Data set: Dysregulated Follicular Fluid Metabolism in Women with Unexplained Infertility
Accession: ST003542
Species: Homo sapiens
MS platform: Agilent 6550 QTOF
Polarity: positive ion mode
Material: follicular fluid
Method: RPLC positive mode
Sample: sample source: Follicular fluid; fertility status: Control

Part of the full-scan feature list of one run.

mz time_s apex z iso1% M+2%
374.2997 559 3.3e3 - - -
790.5420 559 3.3e3 - - -
584.3660 559 3.2e3 - - -
489.2210 559 3.2e3 - - -
255.2277 559 3.2e3 - - -
304.2573 559 2.9e3 - - -
576.2717 559 2.8e3 - - -
377.2610 559 2.6e3 - - -
776.5609 559 2.6e3 - - -
349.2686 559 2.6e3 - - -
403.2774 559 2.5e3 - - -
769.9817 559 2.5e3 - - -
287.2323 559 2.4e3 - - -
648.4585 559 2.1e3 - - -
603.2858 559 1.9e3 - - -
377.2311 559 1.8e3 - - -
379.2794 563 1.2e4 1 25 -
492.3385 563 1.2e4 1 35 -
265.2485 563 1.0e4 1 22 -
339.2846 563 9.6e3 - - -
658.4998 563 8.0e3 1 42 -
485.2608 563 7.9e3 - - -
280.6510 563 7.2e3 2 31 -
598.4472 563 6.4e3 - - -
423.3545 563 6.1e3 - - -
441.3664 563 5.6e3 - - -
596.3634 563 5.4e3 1 39 -
357.2932 563 5.4e3 - - -
570.2566 563 5.3e3 - - -
560.3045 563 5.3e3 1 36 -
383.3249 563 5.1e3 - - -
989.6721 563 4.6e3 1 57 -
376.3150 563 4.4e3 - - -
298.3423 563 4.0e3 - - -
794.5506 563 3.8e3 1 50 -
258.1067 563 3.7e3 - - -
240.2651 563 3.3e3 - - -
541.3269 563 3.2e3 - - -
414.3496 563 3.0e3 - - -
504.4313 563 3.0e3 - - -
473.2586 563 2.6e3 - - -
145.0990 563 2.6e3 - - -
369.2367 563 2.2e3 - - -
464.3075 566 1.3e4 - - -
413.3005 566 1.2e4 1 34 -
653.2917 566 9.5e3 1 37 -
354.3316 566 9.3e3 1 31 -
698.3505 566 8.6e3 1 43 -
415.3152 566 7.8e3 1 38 -
584.4650 566 7.6e3 1 30 -
407.3102 566 7.6e3 1 36 -
425.2986 566 6.3e3 1 41 -
702.5238 566 5.6e3 1 47 -
465.3508 566 4.9e3 - - -
395.2896 566 4.9e3 - - -
465.3029 566 4.8e3 - - -
815.5023 566 4.3e3 1 54 -
429.3292 566 4.1e3 - - -
463.3342 566 3.6e3 - - -
594.3451 566 3.6e3 - - -
623.2459 566 3.5e3 - - -
442.3660 566 3.3e3 - - -
307.2584 566 2.9e3 - - -
488.3628 566 2.8e3 - - -
375.2848 566 2.8e3 - - -
332.2255 566 2.8e3 - - -
838.5766 566 2.8e3 - - -
670.3223 566 2.7e3 - - -
405.2939 566 2.7e3 - - -
328.3157 566 2.7e3 - - -
736.5098 566 2.6e3 - - -
789.9917 566 2.5e3 2 101 -
308.2908 566 2.5e3 - - -
375.3188 566 2.4e3 - - -
675.2736 566 2.4e3 - - -
340.3510 566 2.4e3 - - -
316.3163 566 2.3e3 - - -
411.2820 566 2.2e3 - - -
403.3137 566 2.1e3 - - -
326.3011 566 2.1e3 - - -
323.2889 566 2.1e3 - - -
374.3567 566 2.0e3 - - -
361.3054 566 2.0e3 - - -
271.2015 566 2.0e3 - - -
346.2706 566 2.0e3 - - -
318.2451 566 1.9e3 - - -
476.3686 566 1.9e3 - - -
159.1143 566 1.9e3 - - -
381.2006 566 1.9e3 - - -
559.3783 566 1.9e3 - - -
547.1525 566 1.9e3 - - -
349.3036 566 1.8e3 - - -
417.2305 566 1.8e3 - - -
370.2890 566 1.7e3 - - -
834.5821 566 1.7e3 - - -
131.0834 566 1.7e3 - - -
554.3487 566 1.6e3 - - -
529.3248 568 1.4e4 2 53 -
332.3265 568 7.4e3 1 27 -
331.2570 568 6.1e3 - - -
